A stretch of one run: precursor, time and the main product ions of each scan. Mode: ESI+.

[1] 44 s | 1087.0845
925.0380 / 0.05
923.0198 / 0.15
922.1516 / 0.05
922.0083 / 1.00
685.5542 / 0.06
474.1099 / 0.06
227.0828 / 0.05
188.0609 / 0.04
166.0843 / 0.15
120.0817 / 0.07

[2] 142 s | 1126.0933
1091.1863 / 0.07
1014.5552 / 0.11
943.9952 / 0.18
926.5186 / 0.08
923.0083 / 0.09
922.0180 / 0.23
920.9781 / 0.08
920.5921 / 0.08
890.2895 / 0.09
880.6061 / 0.08
868.5777 / 0.08
856.0911 / 0.07
786.2269 / 0.09
770.2279 / 0.08
769.0422 / 0.08
676.6268 / 0.15
609.1238 / 0.10
600.5778 / 0.14
559.0164 / 0.11
476.2901 / 0.09
332.1257 / 0.09
280.1421 / 0.08
264.1367 / 0.09
250.1186 / 0.08
235.1150 / 0.10
205.0957 / 1.00
203.0528 / 0.12
188.0734 / 0.49

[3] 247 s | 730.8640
730.8703 / 0.10
728.4146 / 0.10
727.4136 / 0.11
724.3723 / 0.09
722.3617 / 0.11
721.8564 / 0.15
575.2802 / 0.12
562.2719 / 0.10
561.7712 / 0.09
530.2948 / 0.11
530.2619 / 0.10
506.2707 / 0.13
450.1924 / 0.11
441.2356 / 0.09
432.7343 / 0.11
429.2155 / 0.32
428.2127 / 1.00
411.1893 / 0.18
339.1961 / 0.14
332.1684 / 0.11
331.1605 / 0.23
323.1703 / 0.15
278.1456 / 0.09
213.1236 / 0.13
212.1382 / 0.12
195.1127 / 0.11
120.0799 / 0.11
116.0684 / 0.10

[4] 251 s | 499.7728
452.7271 / 0.13
439.6680 / 0.13
419.2075 / 0.12
409.6930 / 0.13
405.6872 / 0.13
375.1299 / 0.16
367.2297 / 0.26
366.2153 / 0.12
337.2316 / 0.16
325.1297 / 0.15
305.1554 / 0.14
247.1589 / 0.13
234.1314 / 0.14
229.1393 / 0.12
217.1286 / 0.16
215.1446 / 0.16
215.0800 / 0.14
214.1259 / 0.15
213.1239 / 1.00
212.1499 / 0.12
200.1391 / 0.15
184.1511 / 0.16
155.0952 / 0.13
134.0699 / 0.12
129.1012 / 0.12
120.0827 / 0.20
116.0720 / 0.44
115.0500 / 0.13

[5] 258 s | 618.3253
616.3074 / 0.28
609.3372 / 0.19
567.2906 / 0.13
512.7522 / 0.40
512.2431 / 0.40
452.2263 / 0.14
437.7484 / 0.13
430.7176 / 0.19
400.2599 / 0.16
376.2176 / 0.13
366.2282 / 0.14
365.2146 / 0.14
360.1917 / 0.19
344.1518 / 0.14
342.1870 / 0.15
326.1855 / 0.15
244.1276 / 0.23
231.1183 / 0.32
230.1137 / 1.00
217.1341 / 0.15
214.0857 / 0.18
213.1606 / 0.56
213.1209 / 0.39
185.1661 / 0.38
136.0756 / 0.48
133.0616 / 0.13
120.0791 / 0.18
116.0693 / 0.16

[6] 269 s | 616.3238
616.3281 / 0.41
597.3393 / 0.19
594.3088 / 0.34
584.3190 / 0.31
583.3154 / 0.26
484.1927 / 0.17
468.8357 / 0.21
365.2227 / 0.18
345.1860 / 0.26
344.1804 / 1.00
300.2133 / 0.22
298.2083 / 0.18
292.1633 / 0.17
253.1881 / 0.18
245.1156 / 0.21
230.1151 / 0.51
229.1936 / 0.17
227.1017 / 0.18
217.1346 / 0.21
214.1242 / 0.28
213.1219 / 0.66
200.1478 / 0.23
199.1437 / 0.61
199.1067 / 0.23
171.1291 / 0.17
133.0866 / 0.19
118.0847 / 0.18
116.0737 / 0.17

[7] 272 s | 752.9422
751.4358 / 0.06
730.3978 / 0.05
626.3561 / 0.05
583.3294 / 0.11
550.2861 / 0.07
528.3287 / 0.05
528.2632 / 0.05
496.3180 / 0.05
473.2572 / 0.07
459.2626 / 0.06
437.2037 / 0.06
362.2024 / 0.07
361.1957 / 0.18
360.1920 / 1.00
320.6723 / 0.05
298.1394 / 0.04
264.1446 / 0.05
263.1369 / 0.10
237.0450 / 0.05
230.1102 / 0.06
223.1393 / 0.05
214.1247 / 0.05
213.1210 / 0.07
170.1187 / 0.05
156.0749 / 0.05
116.8350 / 0.06
116.0703 / 0.08
65.9875 / 0.05

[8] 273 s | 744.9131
741.8870 / 0.11
741.8510 / 0.12
741.3665 / 0.13
733.7328 / 0.11
719.8514 / 0.14
686.3904 / 0.11
625.4016 / 0.10
625.3568 / 0.17
607.2990 / 0.23
583.3082 / 0.12
550.2855 / 0.32
541.7994 / 0.12
526.8218 / 0.15
474.2757 / 0.10
473.2755 / 0.16
439.3075 / 0.10
438.2018 / 0.27
437.2046 / 0.54
410.2025 / 0.10
409.2066 / 0.23
376.1873 / 0.14
367.2321 / 0.10
344.1821 / 0.17
338.1263 / 0.14
230.1577 / 0.12
229.1537 / 1.00
213.1224 / 0.19
197.1288 / 0.12

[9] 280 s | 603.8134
600.3195 / 0.11
599.3132 / 0.10
578.8292 / 0.08
559.2498 / 0.09
526.2656 / 0.11
513.2217 / 0.08
492.2292 / 0.10
446.1976 / 0.10
434.9194 / 0.09
420.2174 / 0.12
393.7156 / 0.09
351.2047 / 0.08
296.1583 / 0.23
252.1403 / 0.09
247.1087 / 0.08
239.0875 / 0.09
229.1517 / 0.29
217.1388 / 0.12
215.0067 / 0.09
214.1709 / 0.09
214.1266 / 0.24
213.1236 / 1.00
209.0917 / 0.09
136.0749 / 0.08
132.1041 / 0.16
124.0820 / 0.10
118.0888 / 0.10
114.9623 / 0.09

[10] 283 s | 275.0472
233.1309 / 0.09
231.0533 / 0.11
219.1156 / 0.05
218.1104 / 0.09
203.0826 / 0.11
202.0868 / 0.15
200.1217 / 0.07
200.0008 / 0.08
191.0919 / 0.09
187.0845 / 0.13
178.9418 / 0.14
165.0411 / 0.08
152.9955 / 0.11
146.8811 / 0.08
145.0484 / 0.14
144.0686 / 0.11
144.0451 / 1.00
140.0597 / 0.08
132.0081 / 0.09
129.0443 / 0.10
128.0638 / 0.10
120.0447 / 0.10
116.0507 / 0.20
103.0532 / 0.10
95.0132 / 0.06
91.0520 / 0.10
89.0375 / 0.05
45.9881 / 0.14

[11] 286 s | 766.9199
679.0055 / 0.15
607.3456 / 1.00
584.3236 / 0.15
583.3246 / 0.29
555.3246 / 0.15
512.8165 / 0.13
509.2778 / 0.37
508.2733 / 0.62
496.3108 / 0.11
480.2809 / 0.25
459.2803 / 0.11
455.2688 / 0.14
409.2075 / 0.48
408.2728 / 0.10
397.2620 / 0.12
367.2646 / 0.11
345.1946 / 0.15
344.2468 / 0.14
344.1808 / 0.80
230.1087 / 0.10
229.1176 / 0.12
228.1648 / 0.11
228.1275 / 0.22
227.0993 / 0.14
218.1338 / 0.11
213.1220 / 0.13
116.0723 / 0.12
102.0508 / 0.14

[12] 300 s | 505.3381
505.3370 / 1.00
499.8952 / 0.11
451.1808 / 0.11
419.0655 / 0.10
413.2743 / 0.10
377.2123 / 0.11
369.1975 / 0.12
360.1550 / 0.11
338.9645 / 0.10
335.1361 / 0.12
315.7863 / 0.10
312.0142 / 0.11
301.0752 / 0.12
293.1667 / 0.13
263.1295 / 0.10
256.1342 / 0.12
254.0134 / 0.12
247.1406 / 0.11
242.9864 / 0.11
231.1148 / 0.12
229.9165 / 0.14
227.1038 / 0.11
219.8882 / 0.11
212.9922 / 0.10
192.0943 / 0.11
182.0754 / 0.10
131.9744 / 0.14
131.0489 / 0.11

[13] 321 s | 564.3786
564.3759 / 1.00
495.1772 / 0.14
459.2990 / 0.13
452.1610 / 0.17
444.2698 / 0.15
434.9833 / 0.13
418.2480 / 0.14
405.0592 / 0.14
404.9912 / 0.17
375.0687 / 0.17
358.9074 / 0.16
346.0559 / 0.13
341.1641 / 0.17
308.0205 / 0.13
306.1776 / 0.14
296.1355 / 0.17
274.9588 / 0.19
267.1599 / 0.13
261.0669 / 0.14
197.1667 / 0.14
183.1527 / 0.13
175.0338 / 0.15
151.0060 / 0.13
141.0974 / 0.16
132.1069 / 0.15
130.0313 / 0.15
122.0075 / 0.14
83.0314 / 0.20

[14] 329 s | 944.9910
635.4013 / 0.23
617.3962 / 0.11
600.3979 / 0.09
599.4001 / 0.41
442.3789 / 0.34
441.3724 / 1.00
425.3665 / 0.15
424.3688 / 0.15
423.3622 / 0.83
406.3554 / 0.09
405.3604 / 0.16
383.3287 / 0.09
324.1241 / 0.09
315.2738 / 0.09
305.0905 / 0.14
231.2323 / 0.10
229.1957 / 0.13
221.1918 / 0.13
217.1901 / 0.10
213.1706 / 0.09
206.0829 / 0.09
203.1807 / 0.09
175.1440 / 0.11
160.0312 / 0.10
159.0273 / 0.09
147.0658 / 0.18
121.0977 / 0.10
111.0463 / 0.10

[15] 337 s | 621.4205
621.4215 / 1.00
583.3209 / 0.12
570.9995 / 0.13
534.2679 / 0.13
527.5211 / 0.15
526.5079 / 0.15
478.9096 / 0.16
434.1209 / 0.15
433.9428 / 0.12
406.1839 / 0.13
388.9779 / 0.13
369.2010 / 0.18
358.9070 / 0.12
351.9735 / 0.12
332.8905 / 0.13
331.9445 / 0.13
307.9050 / 0.17
289.9485 / 0.14
282.8601 / 0.12
275.0148 / 0.13
222.1460 / 0.13
207.1689 / 0.13
185.0947 / 0.12
176.0687 / 0.13
159.1022 / 0.16
155.0745 / 0.15
130.9759 / 0.16
89.0603 / 0.11

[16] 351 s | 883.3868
871.1273 / 0.11
725.0054 / 0.10
721.0319 / 0.10
679.0793 / 0.11
638.0728 / 0.12
620.9305 / 0.10
608.0296 / 0.13
604.1339 / 0.10
597.0941 / 0.10
546.1512 / 0.10
474.2830 / 0.10
455.1894 / 0.15
454.1921 / 0.40
453.2557 / 0.19
453.1889 / 1.00
450.5380 / 0.09
441.0527 / 0.13
435.2147 / 0.11
428.2671 / 0.10
419.2410 / 0.10
409.1377 / 0.14
400.7530 / 0.13
375.2876 / 0.15
362.0659 / 0.13
359.0574 / 0.11
342.1888 / 0.10
119.0480 / 0.12
86.0968 / 0.13

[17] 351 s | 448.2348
436.1815 / 0.10
403.1244 / 0.10
357.0450 / 0.10
334.1682 / 0.09
331.2239 / 0.09
319.1223 / 0.11
316.1285 / 0.10
313.2211 / 0.14
311.1399 / 0.10
286.0215 / 0.10
284.0849 / 0.11
259.0116 / 0.13
257.0477 / 0.09
245.0199 / 0.12
232.9689 / 0.09
200.0801 / 0.12
188.9577 / 0.11
151.0766 / 0.23
151.0400 / 0.11
140.0742 / 0.13
134.0692 / 0.14
133.0643 / 1.00
133.0176 / 0.14
128.9927 / 0.10
111.0552 / 0.10
107.0818 / 0.12
103.0535 / 0.11
93.0741 / 0.10

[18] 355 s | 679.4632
679.4638 / 1.00
676.1965 / 0.09
620.2912 / 0.11
587.0133 / 0.10
572.5340 / 0.13
526.0739 / 0.11
521.3290 / 0.12
513.0242 / 0.09
507.0442 / 0.10
484.1524 / 0.09
480.2934 / 0.09
467.1705 / 0.11
464.7803 / 0.15
437.1949 / 0.10
305.1134 / 0.10
293.1694 / 0.12
263.0518 / 0.09
251.0118 / 0.09
224.9306 / 0.15
218.9013 / 0.09
211.0321 / 0.09
207.1171 / 0.10
149.0130 / 0.09
138.9658 / 0.09
117.0844 / 0.11
115.0499 / 0.10
113.8695 / 0.09
110.0727 / 0.09

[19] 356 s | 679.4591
679.4609 / 1.00
567.2899 / 0.07
554.8260 / 0.07
545.3705 / 0.07
545.0409 / 0.09
538.8074 / 0.07
466.9857 / 0.07
454.1844 / 0.07
451.2219 / 0.09
450.0782 / 0.09
447.0132 / 0.11
438.1971 / 0.07
437.1806 / 0.12
407.6991 / 0.10
383.1496 / 0.06
375.2564 / 0.10
371.0132 / 0.09
356.0274 / 0.07
335.9874 / 0.07
279.1275 / 0.07
270.9744 / 0.07
231.1686 / 0.09
213.0787 / 0.06
210.0455 / 0.07
181.0303 / 0.10
179.0591 / 0.08
131.0007 / 0.11
115.9664 / 0.07

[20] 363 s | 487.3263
487.3253 / 1.00
467.3553 / 0.14
445.3169 / 0.14
445.2834 / 0.14
416.1964 / 0.12
405.9790 / 0.14
403.2279 / 0.16
396.3911 / 0.11
386.8279 / 0.15
383.8621 / 0.12
380.2446 / 0.16
369.9649 / 0.11
351.9880 / 0.13
338.9272 / 0.11
332.0817 / 0.12
322.9368 / 0.13
322.9082 / 0.15
315.1501 / 0.11
314.1063 / 0.14
304.9676 / 0.14
267.9397 / 0.11
263.0003 / 0.12
250.9740 / 0.14
233.0313 / 0.12
222.9511 / 0.14
145.0130 / 0.14
131.0008 / 0.16
115.0392 / 0.11

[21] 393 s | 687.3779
595.3453 / 0.03
539.2737 / 0.05
489.1082 / 0.03
427.2434 / 0.02
412.1883 / 0.03
411.2570 / 0.03
411.1965 / 0.06
411.0177 / 0.02
410.1932 / 0.27
409.2518 / 0.02
409.1896 / 1.00
408.3580 / 0.02
407.0334 / 0.02
371.7223 / 0.03
354.1673 / 0.03
353.1639 / 0.15
336.1591 / 0.05
335.6598 / 0.02
335.1533 / 0.29
323.1624 / 0.03
318.0791 / 0.02
317.1778 / 0.03
317.1453 / 0.04
253.0128 / 0.02
235.8775 / 0.02
223.1603 / 0.02
133.0887 / 0.03
130.0810 / 0.02

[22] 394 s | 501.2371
410.1901 / 0.27
409.1932 / 0.90
393.0971 / 0.15
354.2181 / 0.15
354.1613 / 0.19
353.1654 / 0.83
350.0141 / 0.14
336.1494 / 0.58
335.2700 / 0.15
335.2058 / 0.32
335.1534 / 1.00
335.0969 / 0.15
323.1588 / 0.13
317.1412 / 0.57
301.1760 / 0.13
300.0062 / 0.17
286.1256 / 0.14
257.0986 / 0.15
240.1248 / 0.16
226.1487 / 0.17
221.1246 / 0.15
203.1142 / 0.14
200.1953 / 0.14
193.7921 / 0.14
164.9878 / 0.14
142.9520 / 0.13
134.0053 / 0.13
130.9989 / 0.15

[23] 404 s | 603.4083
603.4067 / 1.00
540.2756 / 0.12
520.8160 / 0.11
512.2498 / 0.10
510.1823 / 0.14
487.9432 / 0.12
443.0416 / 0.13
435.1313 / 0.12
431.9895 / 0.10
421.3300 / 0.10
418.8568 / 0.13
416.9508 / 0.10
409.1573 / 0.11
408.8759 / 0.12
386.8511 / 0.10
379.2061 / 0.14
337.1032 / 0.10
324.1273 / 0.16
321.1600 / 0.10
315.9974 / 0.14
299.9888 / 0.16
264.0328 / 0.11
244.0528 / 0.10
150.9812 / 0.12
120.0411 / 0.12
98.0622 / 0.14
93.0682 / 0.14
84.0815 / 0.17

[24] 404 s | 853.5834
853.5818 / 1.00
851.2973 / 0.11
849.6161 / 0.12
818.0569 / 0.12
808.1088 / 0.10
807.9927 / 0.11
797.7947 / 0.10
764.7190 / 0.15
745.9522 / 0.14
676.7183 / 0.18
650.9107 / 0.15
644.1928 / 0.13
617.8079 / 0.17
615.0982 / 0.12
566.4235 / 0.10
564.9531 / 0.11
541.9819 / 0.13
502.3547 / 0.14
454.2927 / 0.10
433.9958 / 0.12
432.2381 / 0.09
388.9418 / 0.14
382.1384 / 0.15
359.1436 / 0.11
346.0050 / 0.15
275.1627 / 0.12
175.0453 / 0.17
135.0012 / 0.18

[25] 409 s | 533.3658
533.3634 / 1.00
531.3005 / 0.11
514.5156 / 0.10
510.7124 / 0.12
509.0201 / 0.11
475.2225 / 0.13
444.2393 / 0.11
443.1673 / 0.09
418.1696 / 0.11
408.2612 / 0.13
387.9977 / 0.11
372.1666 / 0.09
353.1711 / 0.09
338.2394 / 0.12
315.1711 / 0.15
307.0226 / 0.11
295.2186 / 0.09
270.1732 / 0.11
261.9149 / 0.11
228.9795 / 0.11
225.0468 / 0.10
221.1039 / 0.15
211.0118 / 0.10
210.9801 / 0.09
206.9655 / 0.12
202.8904 / 0.09
131.0030 / 0.12
80.9486 / 0.11

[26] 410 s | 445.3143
445.3144 / 1.00
443.2339 / 0.13
373.0566 / 0.11
367.1632 / 0.11
355.1761 / 0.13
339.2965 / 0.12
335.0331 / 0.11
324.3326 / 0.13
313.1308 / 0.15
312.1922 / 0.12
299.2660 / 0.12
294.0888 / 0.13
291.1236 / 0.11
289.2340 / 0.12
288.0148 / 0.19
280.9869 / 0.11
252.9839 / 0.12
247.1151 / 0.12
242.1156 / 0.11
239.1337 / 0.11
237.9608 / 0.18
233.1224 / 0.11
233.0762 / 0.11
221.9825 / 0.13
218.0079 / 0.12
210.0771 / 0.18
165.8032 / 0.15
147.1198 / 0.15

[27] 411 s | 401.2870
401.2871 / 1.00
399.2656 / 0.08
392.6871 / 0.10
340.3302 / 0.14
335.2589 / 0.09
334.8950 / 0.11
329.1906 / 0.08
321.1779 / 0.10
311.1887 / 0.07
311.0168 / 0.12
303.1164 / 0.12
303.0679 / 0.12
296.3023 / 0.10
289.1666 / 0.08
273.3290 / 0.08
266.0912 / 0.08
242.8928 / 0.10
228.1229 / 0.13
199.0885 / 0.08
187.0413 / 0.12
174.0065 / 0.12
149.0043 / 0.10
145.0775 / 0.10
131.0030 / 0.10
103.1221 / 0.14
97.1039 / 0.12

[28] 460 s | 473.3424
473.3461 / 1.00
471.4549 / 0.06
469.9928 / 0.06
456.2604 / 0.08
455.1952 / 0.06
437.1777 / 0.06
436.3758 / 0.06
434.2025 / 0.06
405.2378 / 0.07
403.2633 / 0.06
385.2298 / 0.06
379.2097 / 0.06
372.2813 / 0.07
371.1660 / 0.06
362.1598 / 0.08
355.2210 / 0.08
331.8422 / 0.09
307.1860 / 0.05
299.0630 / 0.08
291.0794 / 0.06
266.0942 / 0.08
263.1256 / 0.07
236.9376 / 0.08
236.1610 / 0.06
213.0668 / 0.08
200.9608 / 0.05
193.0453 / 0.08
135.1189 / 0.06

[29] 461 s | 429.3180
429.3189 / 1.00
427.3082 / 0.07
401.7956 / 0.06
397.0241 / 0.07
371.1621 / 0.08
361.1693 / 0.07
355.2117 / 0.06
347.9970 / 0.08
343.2222 / 0.07
339.2185 / 0.06
327.0814 / 0.08
311.2831 / 0.08
309.2729 / 0.09
302.1755 / 0.06
296.9799 / 0.07
288.2273 / 0.08
281.1301 / 0.06
251.1753 / 0.08
206.9367 / 0.06
201.1186 / 0.06
189.0366 / 0.08
181.0970 / 0.06
173.1656 / 0.09
173.1342 / 0.07
162.0541 / 0.08
132.9830 / 0.07
130.0853 / 0.09
124.9380 / 0.06

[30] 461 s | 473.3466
473.3435 / 1.00
456.3326 / 0.13
405.1978 / 0.11
397.1310 / 0.11
393.3177 / 0.12
372.1471 / 0.12
365.1014 / 0.12
363.1895 / 0.12
363.0456 / 0.11
359.9387 / 0.11
359.2526 / 0.13
358.2322 / 0.13
324.9533 / 0.11
323.6977 / 0.11
316.1739 / 0.15
301.1224 / 0.11
293.0023 / 0.13
281.0035 / 0.17
274.9020 / 0.12
244.9479 / 0.11
217.1223 / 0.12
206.9510 / 0.13
201.1243 / 0.14
190.9025 / 0.10
173.1316 / 0.23
151.0690 / 0.10
148.1101 / 0.10
105.0690 / 0.11

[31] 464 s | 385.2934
385.2921 / 1.00
383.2158 / 0.04
357.8679 / 0.06
348.2942 / 0.04
341.1854 / 0.04
334.0481 / 0.06
328.1808 / 0.04
327.0689 / 0.05
325.3329 / 0.07
324.3674 / 0.05
324.3249 / 0.20
303.1581 / 0.04
302.7118 / 0.07
275.1101 / 0.08
240.0047 / 0.05
224.9932 / 0.05
222.1012 / 0.05
217.1021 / 0.04
192.1132 / 0.05
191.1116 / 0.05
188.0187 / 0.05
171.1262 / 0.05
165.1283 / 0.04
164.9240 / 0.04
143.1422 / 0.04
135.0521 / 0.04
110.1061 / 0.04
109.1009 / 0.06

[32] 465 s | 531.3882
531.3824 / 1.00
474.2784 / 0.22
458.0803 / 0.17
419.1012 / 0.17
413.2411 / 0.15
388.8833 / 0.15
359.2381 / 0.17
345.2513 / 0.15
301.2160 / 0.17
298.1610 / 0.13
284.6916 / 0.18
281.1519 / 0.14
262.1177 / 0.15
252.1722 / 0.16
251.0496 / 0.14
242.2891 / 0.15
223.1542 / 0.16
206.1113 / 0.14
197.1412 / 0.15
187.0795 / 0.14
184.1140 / 0.15
179.1550 / 0.16
157.1222 / 0.15
146.8886 / 0.16
140.0717 / 0.15
133.1001 / 0.15
107.0838 / 0.13
84.0815 / 0.17

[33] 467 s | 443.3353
443.3341 / 1.00
425.2281 / 0.11
400.2079 / 0.09
394.9124 / 0.11
385.3008 / 0.17
373.2031 / 0.09
357.1162 / 0.12
348.9773 / 0.10
340.1837 / 0.10
327.0798 / 0.10
310.1903 / 0.09
284.2960 / 0.09
283.2593 / 0.09
270.9124 / 0.12
238.8482 / 0.11
200.8625 / 0.10
196.1209 / 0.14
194.1131 / 0.09
179.1045 / 0.19
170.0487 / 0.10
167.0986 / 0.09
165.0876 / 0.11
151.0741 / 0.09
145.0489 / 0.10
135.0821 / 0.10
132.9878 / 0.13
111.0678 / 0.13
81.0721 / 0.11

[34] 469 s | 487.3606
487.3616 / 1.00
441.3155 / 0.05
403.0603 / 0.05
401.7842 / 0.06
400.0567 / 0.06
386.9374 / 0.05
383.7721 / 0.06
375.1872 / 0.05
371.1742 / 0.07
347.9344 / 0.06
338.3017 / 0.06
309.0289 / 0.06
299.1873 / 0.07
262.8649 / 0.05
256.9109 / 0.07
249.0692 / 0.06
243.2803 / 0.05
242.9332 / 0.05
236.9440 / 0.07
215.8181 / 0.06
208.9292 / 0.08
200.9245 / 0.07
198.0717 / 0.07
177.0908 / 0.06
177.0035 / 0.06
175.0308 / 0.06
135.0013 / 0.05
71.0532 / 0.05

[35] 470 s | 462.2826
462.2860 / 1.00
459.4004 / 0.15
404.2617 / 0.11
402.2644 / 0.12
399.1905 / 0.12
350.1575 / 0.39
304.1663 / 0.11
290.1361 / 0.11
260.9058 / 0.11
260.0876 / 0.16
252.2449 / 0.14
226.1458 / 0.20
222.1606 / 0.11
220.1355 / 0.11
216.1016 / 0.19
209.1420 / 0.13
208.1335 / 0.28
193.1369 / 0.16
190.1217 / 0.14
182.1258 / 0.22
175.1255 / 0.15
163.1139 / 0.12
162.1224 / 0.13
146.1884 / 0.13
137.0974 / 0.11
126.0899 / 0.11
123.0790 / 0.12
102.0690 / 0.17

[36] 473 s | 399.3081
399.3079 / 1.00
397.2940 / 0.07
397.2306 / 0.11
379.3109 / 0.09
359.2003 / 0.15
319.9394 / 0.05
317.1967 / 0.07
311.2975 / 0.07
288.2715 / 0.10
285.1076 / 0.08
273.0531 / 0.07
256.8564 / 0.10
253.1328 / 0.05
181.1187 / 0.09
177.1622 / 0.11
91.0541 / 0.10

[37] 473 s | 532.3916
532.3928 / 1.00
458.0462 / 0.29
430.9904 / 0.28
405.0688 / 0.42
387.0781 / 0.27
373.2528 / 0.29
356.0762 / 0.36
353.8926 / 0.29
339.2529 / 0.30
335.2235 / 0.34
291.1205 / 0.40
280.1880 / 0.34
267.1963 / 0.27
264.1702 / 0.28
255.0562 / 0.29
236.1624 / 0.36
234.8891 / 0.30
233.1726 / 0.48
229.0999 / 0.31
218.1519 / 0.28
197.1160 / 0.38
175.1360 / 0.65
162.0543 / 0.30
158.1230 / 0.32
140.1658 / 0.31
108.0864 / 0.76
99.0806 / 0.29
90.0872 / 0.33

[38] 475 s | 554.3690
554.3735 / 1.00
552.3567 / 0.18
518.0889 / 0.14
505.3558 / 0.24
498.3620 / 0.16
481.2700 / 0.15
469.3368 / 0.13
448.3040 / 0.13
447.3123 / 0.13
391.4236 / 0.14
389.2575 / 0.13
331.2150 / 0.16
313.1924 / 0.14
297.2234 / 0.14
277.1616 / 0.14
265.1551 / 0.14
239.1489 / 0.13
234.9715 / 0.13
234.1920 / 0.14
232.9858 / 0.13
197.1189 / 0.15
186.1264 / 0.34
176.0648 / 0.15
175.1289 / 0.27
157.1047 / 0.17
133.9662 / 0.13
133.0939 / 0.13
118.0955 / 0.13

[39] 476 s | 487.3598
487.3594 / 1.00
448.4435 / 0.11
419.2640 / 0.10
393.3021 / 0.08
387.2190 / 0.13
378.1774 / 0.11
373.2295 / 0.11
367.9373 / 0.08
323.0976 / 0.11
321.0783 / 0.08
318.8736 / 0.10
310.1832 / 0.12
284.0680 / 0.10
277.1384 / 0.13
266.0949 / 0.10
209.9823 / 0.09
203.0406 / 0.08
188.1387 / 0.08
184.0708 / 0.08
182.0831 / 0.09
167.0754 / 0.16
159.0343 / 0.08
158.0156 / 0.13
150.0883 / 0.10
149.0553 / 0.10
136.9275 / 0.12
120.0804 / 0.10
86.0986 / 0.13

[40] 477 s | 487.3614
487.3604 / 1.00
465.4708 / 0.08
427.2885 / 0.10
409.0492 / 0.08
407.2339 / 0.10
403.6713 / 0.08
382.9203 / 0.14
353.2162 / 0.07
293.1729 / 0.07
246.1476 / 0.10
243.1223 / 0.12
241.1086 / 0.09
223.0533 / 0.14
209.0816 / 0.08
191.1199 / 0.08
179.0646 / 0.10
171.1132 / 0.08
165.0619 / 0.11
163.1113 / 0.07
163.0073 / 0.09
153.0622 / 0.08
144.8886 / 0.08
144.0833 / 0.09
139.0760 / 0.09
137.0834 / 0.09
135.9430 / 0.08
125.0985 / 0.09
86.0968 / 0.09

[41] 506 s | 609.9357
608.4223 / 0.49
607.4557 / 0.39
563.3787 / 0.41
552.3611 / 0.38
536.4427 / 0.50
524.3927 / 0.46
516.2983 / 0.49
503.3177 / 0.38
488.3518 / 0.47
480.8555 / 0.38
476.3094 / 0.43
447.2856 / 0.49
389.2565 / 0.83
381.1094 / 0.38
353.2593 / 0.45
352.8761 / 0.43
334.2079 / 0.41
282.8363 / 0.47
261.1144 / 0.55
255.1483 / 0.41
244.1554 / 0.43
215.1461 / 0.46
206.1427 / 0.46
186.1246 / 0.47
177.1199 / 0.49
175.1393 / 1.00
159.1287 / 0.46
157.1048 / 0.98

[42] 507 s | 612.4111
612.4088 / 1.00
609.3602 / 0.13
603.4160 / 0.09
563.3746 / 0.16
549.2217 / 0.10
545.3550 / 0.10
506.3823 / 0.10
505.3290 / 0.10
498.2734 / 0.10
463.2946 / 0.10
447.3027 / 0.10
407.7637 / 0.11
371.2584 / 0.12
332.2776 / 0.09
287.1961 / 0.10
283.2412 / 0.11
273.1880 / 0.17
255.1581 / 0.11
244.1629 / 0.21
233.1711 / 0.09
232.1431 / 0.09
216.1487 / 0.10
215.1413 / 0.20
186.1275 / 0.20
157.1092 / 0.12
137.0765 / 0.09
132.1090 / 0.12
117.0868 / 0.19

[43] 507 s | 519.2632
519.2614 / 1.00
517.3618 / 0.17
517.2433 / 0.08
516.3430 / 0.10
501.4779 / 0.08
483.3395 / 0.10
406.2357 / 0.09
365.2351 / 0.08
364.1766 / 0.18
347.2231 / 0.15
345.2186 / 0.30
331.2239 / 0.09
310.9681 / 0.08
298.9399 / 0.12
295.8545 / 0.08
272.1671 / 0.09
269.8632 / 0.11
260.1711 / 0.10
251.0468 / 0.09
236.7943 / 0.12
211.0811 / 0.09
206.1172 / 0.11
203.0690 / 0.10
190.1236 / 0.12
186.9518 / 0.09
164.9317 / 0.08
163.0860 / 0.08
133.1759 / 0.10

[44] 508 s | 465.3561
465.3571 / 1.00
463.3266 / 0.03
421.2654 / 0.03
384.3339 / 0.03
379.3152 / 0.04
368.3554 / 0.03
354.2409 / 0.03
350.1971 / 0.03
348.1536 / 0.03
311.2938 / 0.07
279.1311 / 0.03
279.0647 / 0.03
242.9551 / 0.03
239.1403 / 0.04
236.1280 / 0.04
223.0921 / 0.03
220.1888 / 0.04
219.1781 / 0.04
217.1316 / 0.04
202.1099 / 0.04
189.0507 / 0.04
184.1681 / 0.03
176.0608 / 0.04
154.0551 / 0.03
141.8491 / 0.03
102.0909 / 0.05
89.0621 / 0.04
85.0651 / 0.05

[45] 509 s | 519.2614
519.2626 / 1.00
517.3765 / 0.05
503.1400 / 0.05
501.4275 / 0.04
494.2083 / 0.05
484.4330 / 0.04
472.2809 / 0.05
445.2293 / 0.05
422.8786 / 0.04
410.1961 / 0.04
406.2519 / 0.05
406.2198 / 0.05
404.2229 / 0.05
350.3492 / 0.05
345.2180 / 0.22
326.9219 / 0.04
307.1067 / 0.04
299.2082 / 0.05
258.1799 / 0.05
251.1447 / 0.04
251.0582 / 0.05
230.1907 / 0.05
212.0993 / 0.04
195.1090 / 0.05
177.0778 / 0.04
154.9694 / 0.05
146.0275 / 0.05
101.1113 / 0.05

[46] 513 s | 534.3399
534.3420 / 1.00
532.4493 / 0.03
526.5894 / 0.03
497.2354 / 0.03
479.2820 / 0.03
478.2844 / 0.05
474.2893 / 0.04
458.9573 / 0.04
441.1694 / 0.04
424.2284 / 0.03
423.2128 / 0.14
422.2149 / 0.29
419.2356 / 0.03
413.9042 / 0.04
409.6604 / 0.03
403.8110 / 0.04
380.2989 / 0.03
366.2044 / 0.03
366.1542 / 0.06
363.1710 / 0.03
348.1403 / 0.03
334.1463 / 0.03
329.1972 / 0.04
276.1233 / 0.03
249.1127 / 0.06
236.9900 / 0.04
222.1142 / 0.06
220.1001 / 0.04

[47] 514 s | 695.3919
695.3895 / 1.00
693.3658 / 0.15
692.5834 / 0.12
632.3708 / 0.10
591.1629 / 0.11
577.5157 / 0.10
559.5140 / 0.11
551.5113 / 0.15
521.2475 / 0.12
477.0837 / 0.12
462.1057 / 0.12
353.0182 / 0.11
349.6572 / 0.14
333.2747 / 0.15
311.2980 / 0.15
303.1270 / 0.10
282.2817 / 0.15
257.1720 / 0.12
253.1423 / 0.12
251.1694 / 0.14
239.2414 / 0.11
222.1398 / 0.14
214.0898 / 0.13
162.0442 / 0.14
147.1152 / 0.12
132.0907 / 0.12
118.1149 / 0.11
109.0988 / 0.10

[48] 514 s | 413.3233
413.3248 / 1.00
410.9611 / 0.03
376.3181 / 0.07
373.2219 / 0.07
370.1294 / 0.04
369.1319 / 0.04
328.0964 / 0.08
327.0798 / 0.15
301.1401 / 0.04
301.1160 / 0.03
211.1044 / 0.03
180.1382 / 0.06
175.0361 / 0.07
166.0851 / 0.04
155.0881 / 0.07
149.0626 / 0.06
137.0619 / 0.08
125.1229 / 0.08
120.0841 / 0.10
116.0564 / 0.08
91.0542 / 0.05

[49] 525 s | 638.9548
637.3046 / 0.55
636.4150 / 0.81
621.3463 / 0.35
604.4219 / 0.32
582.2308 / 0.42
581.2396 / 0.35
577.5204 / 0.41
525.2354 / 0.36
465.3634 / 0.31
455.9685 / 0.37
447.2962 / 0.49
445.1617 / 0.42
389.2517 / 0.37
360.2523 / 0.31
302.7143 / 0.35
273.1846 / 0.37
244.1555 / 0.42
233.1703 / 0.36
215.1470 / 0.62
206.1342 / 0.36
187.1284 / 0.45
186.1228 / 0.55
177.1226 / 0.41
175.1334 / 0.60
157.1023 / 1.00
133.0864 / 0.39
117.0909 / 0.94
115.0861 / 0.38

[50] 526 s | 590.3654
590.3652 / 1.00
533.3715 / 0.09
531.3498 / 0.12
530.3438 / 0.40
511.3146 / 0.10
478.2440 / 0.18
474.2757 / 0.14
471.3203 / 0.16
418.2820 / 0.11
418.2169 / 0.27
414.2543 / 0.13
358.1967 / 0.14
351.7567 / 0.13
280.1546 / 0.29
280.0582 / 0.10
278.1409 / 0.10
262.1390 / 0.15
244.1313 / 0.14
236.1613 / 0.15
234.1470 / 0.35
233.1101 / 0.10
224.1203 / 0.10
216.1421 / 0.13
216.0985 / 0.10
141.0687 / 0.11
122.0709 / 0.10
107.9660 / 0.11
87.9605 / 0.10

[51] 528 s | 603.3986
603.3971 / 1.00
544.3770 / 0.25
543.3733 / 0.39
521.4512 / 0.13
521.4017 / 0.14
492.2701 / 0.17
431.2442 / 0.17
417.1984 / 0.13
410.2691 / 0.11
407.2298 / 0.13
390.1959 / 0.12
389.2014 / 0.12
369.8575 / 0.12
362.1954 / 0.11
361.2075 / 0.20
354.2328 / 0.11
353.2046 / 0.13
333.1365 / 0.19
298.2525 / 0.11
289.2476 / 0.11
284.2722 / 0.11
271.1510 / 0.12
236.9959 / 0.14
223.1389 / 0.11
193.0786 / 0.11
176.9135 / 0.11
135.0011 / 0.13
91.8849 / 0.10

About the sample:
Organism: Stenotrophomonas maltophilia
Instrument: maXis
Preparation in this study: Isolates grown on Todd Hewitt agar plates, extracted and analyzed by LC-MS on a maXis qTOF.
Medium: Todd Hewitt agar
Material: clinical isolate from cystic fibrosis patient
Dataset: CF Strains Todd Hewitt Agar
MassIVE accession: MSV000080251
